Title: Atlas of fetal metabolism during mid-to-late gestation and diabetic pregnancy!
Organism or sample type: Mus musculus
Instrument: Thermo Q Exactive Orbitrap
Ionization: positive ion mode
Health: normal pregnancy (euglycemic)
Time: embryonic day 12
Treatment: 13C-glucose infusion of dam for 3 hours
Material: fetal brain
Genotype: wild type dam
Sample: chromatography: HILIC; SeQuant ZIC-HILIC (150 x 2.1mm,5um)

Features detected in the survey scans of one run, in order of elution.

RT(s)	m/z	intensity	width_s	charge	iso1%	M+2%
1428	193.1427	3.3e3	40	-	-	-
1428	166.9654	3.2e3	25	-	-	-
1431	178.9855	4.0e4	143	-	-	-
1431	212.0102	1.7e4	40	-	-	-
1431	180.9809	1.6e4	150	-	-	-
1431	210.0276	1.1e4	144	-	-	-
1431	169.0013	1.0e4	147	-	-	-
1431	141.0653	3.3e3	40	-	-	-
1435	193.0012	8.0e4	137	-	-	-
1435	202.9628	6.1e3	176	-	-	-
1435	212.0237	5.1e3	126	-	-	-
1435	209.0120	4.1e3	51	-	-	-
1438	295.9713	5.7e3	187	-	-	-
1438	361.2104	4.0e3	108	-	-	-
1442	495.9325	3.4e3	54	-	-	-
1446	89.0711	3.2e3	33	-	-	-
1446	234.0902	3.2e3	29	-	-	-
1449	244.2622	5.1e3	36	-	-	-
1449	183.9918	3.9e3	65	-	-	-
1449	164.1065	3.9e3	51	-	-	-
1449	216.9414	2.9e3	18	-	-	-
1453	331.1715	3.6e3	39	-	-	-
1460	269.2097	3.3e3	22	-	-	-
1464	240.1220	3.1e3	40	-	-	-
1467	171.0881	4.7e3	21	-	-	-
1467	191.1270	4.3e3	76	-	-	-
1471	194.1532	1.1e4	54	-	-	-
1471	273.1428	3.5e3	25	-	-	-
1475	241.1785	3.6e3	47	-	-	-
1475	198.1483	3.6e3	108	-	-	-
1478	212.1153	1.2e4	83	-	-	-
1478	230.1296	6.1e3	44	-	-	-
1478	285.1791	3.9e3	79	-	-	-
1478	208.1074	3.8e3	47	-	-	-
1478	240.1347	3.8e3	29	-	-	-
1478	347.1946	3.6e3	68	-	-	-
1482	245.2097	4.2e3	86	-	-	-
1482	174.1482	4.0e3	58	-	-	-
1482	253.1468	3.8e3	33	-	-	-
1482	327.1686	3.4e3	58	-	-	-
1485	167.0810	4.4e3	200	-	-	-
1485	309.1793	3.9e3	108	-	-	-
1485	538.0099	3.5e3	22	-	-	-
1489	91.0544	3.8e3	18	-	-	-
1493	215.1567	4.1e3	130	-	-	-
1493	269.2097	3.8e3	75	-	-	-
1493	202.1221	3.5e3	25	-	-	-
1493	170.1536	3.4e3	83	-	-	-
1496	171.1198	6.6e3	119	-	-	-
1500	170.0807	4.0e3	47	-	-	-
1500	306.2985	3.6e3	112	-	-	-
1503	258.2778	5.7e3	79	-	-	-
1503	247.2255	5.0e3	214	-	-	-
1503	294.1319	3.8e3	112	-	-	-
1503	190.1155	3.6e3	47	-	-	-
1507	212.1750	2.9e4	54	-	-	-
1507	199.1321	3.5e3	58	-	-	-
1511	140.0701	4.6e3	100	-	-	-
1511	344.2253	3.7e3	43	-	-	-
1514	212.0774	1.2e4	18	-	-	-
1514	212.0708	6.6e3	61	-	-	-
1514	268.1529	4.2e3	130	-	-	-
1514	155.0808	4.1e3	25	-	-	-
1514	136.1116	3.8e3	50	-	-	-
1514	179.1059	3.8e3	65	-	-	-
1514	257.2207	3.5e3	18	-	-	-
1514	234.0900	3.4e3	32	-	-	-
1518	209.0592	4.2e3	50	-	-	-
1521	225.1836	4.2e3	97	-	-	-
1521	226.1214	4.2e3	32	-	-	-
1521	380.3349	4.1e3	207	-	-	-
1521	361.1736	3.6e3	35	-	-	-
1525	230.2468	6.1e4	43	1	14	-
1525	171.1046	6.9e3	78	-	-	-
1525	191.1270	4.1e3	46	-	-	-
1525	138.0909	4.1e3	183	-	-	-
1525	231.1579	4.1e3	147	-	-	-
1525	422.1827	3.8e3	54	-	-	-
1525	385.1449	3.6e3	54	-	-	-
1528	409.2425	7.7e3	253	-	-	-
1528	171.1196	7.2e3	47	-	-	-
1528	331.1843	4.3e3	18	-	-	-
1528	113.0596	4.0e3	28	-	-	-
1528	192.1376	3.8e3	72	-	-	-
1532	134.0804	4.8e3	113	-	-	-
1532	254.1486	4.2e3	111	-	-	-
1532	212.1633	3.7e3	39	-	-	-
1532	215.1013	3.5e3	18	-	-	-
1536	341.2163	5.5e3	117	-	-	-
1536	185.1277	4.6e3	83	-	-	-
1539	155.0695	4.2e3	57	-	-	-
1543	212.1741	3.1e4	18	-	-	-
1543	171.1370	2.4e4	46	-	-	-
1543	304.2983	1.3e4	53	-	-	-
1543	410.1822	4.2e3	118	-	-	-
1543	138.0544	3.9e3	61	-	-	-
1543	170.1537	3.8e3	21	-	-	-
1546	171.1197	7.3e3	29	-	-	-
1546	164.1357	4.8e3	218	-	-	-
1546	194.1282	4.2e3	28	-	-	-
